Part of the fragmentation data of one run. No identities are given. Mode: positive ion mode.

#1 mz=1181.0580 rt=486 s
612.554 100
577.515 89
551.501 80
586.536 24
339.288 21
313.272 20
1181.072 13
595.536 11
569.524 4
569.504 3
801.727 2

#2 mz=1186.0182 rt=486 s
617.510 100
1186.017 41
591.495 38

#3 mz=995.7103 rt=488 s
801.679 100
995.709 22
184.073 13

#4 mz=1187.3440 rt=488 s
1187.343 100
618.515 41
617.512 34
591.498 12
592.495 9
823.664 5
824.659 5
801.698 5
809.679 3
876.677 3
59.063 3
620.165 2
550.627 2
898.642 1
802.693 1
59.067 1
592.529 1
835.646 1

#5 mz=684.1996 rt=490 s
684.198 100
429.088 24
341.019 15
355.070 9
221.084 4
281.053 3
400.985 2
266.999 2
207.032 2
295.103 2
359.033 1
147.066 1
225.042 1
73.049 1
445.121 1
475.013 1
651.165 1

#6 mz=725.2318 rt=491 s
725.227 100
621.039 50
603.034 25
643.516 21
59.063 18
427.017 16
664.980 8
448.997 5
426.998 5
445.014 3
445.030 2
195.033 2
665.005 2
602.998 2
427.315 2
324.902 2
666.479 1
232.983 1
603.008 1
184.075 1
324.931 1

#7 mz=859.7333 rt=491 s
801.680 100
859.729 18
184.073 18

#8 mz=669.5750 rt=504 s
669.582 100
59.063 20
195.033 5
651.665 3
369.354 3

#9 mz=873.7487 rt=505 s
815.698 100
184.074 17
873.749 14

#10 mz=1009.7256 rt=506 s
815.698 100
1009.726 19
184.073 13

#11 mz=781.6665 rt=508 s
781.664 100
619.528 65
721.467 12
722.483 12
721.535 9
184.077 9
721.505 7
722.524 6
598.489 6
361.282 5
620.534 5
59.063 5
764.506 5
282.276 4
507.388 4
722.555 3
359.268 3
306.279 3
306.291 3
579.549 3
721.580 3
719.503 3
385.271 2
764.546 2
763.405 2
308.293 2
764.649 2
464.301 2
779.037 2
764.597 2
746.635 2
146.985 2
381.193 1
598.511 1
522.451 1

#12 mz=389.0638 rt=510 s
195.036 100
116.968 27
371.054 18
389.064 6
134.978 4

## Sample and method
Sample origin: Homo sapiens
Sample: clinical group: healthy control; material: fasted plasma; method: positive mode QTOF
Project: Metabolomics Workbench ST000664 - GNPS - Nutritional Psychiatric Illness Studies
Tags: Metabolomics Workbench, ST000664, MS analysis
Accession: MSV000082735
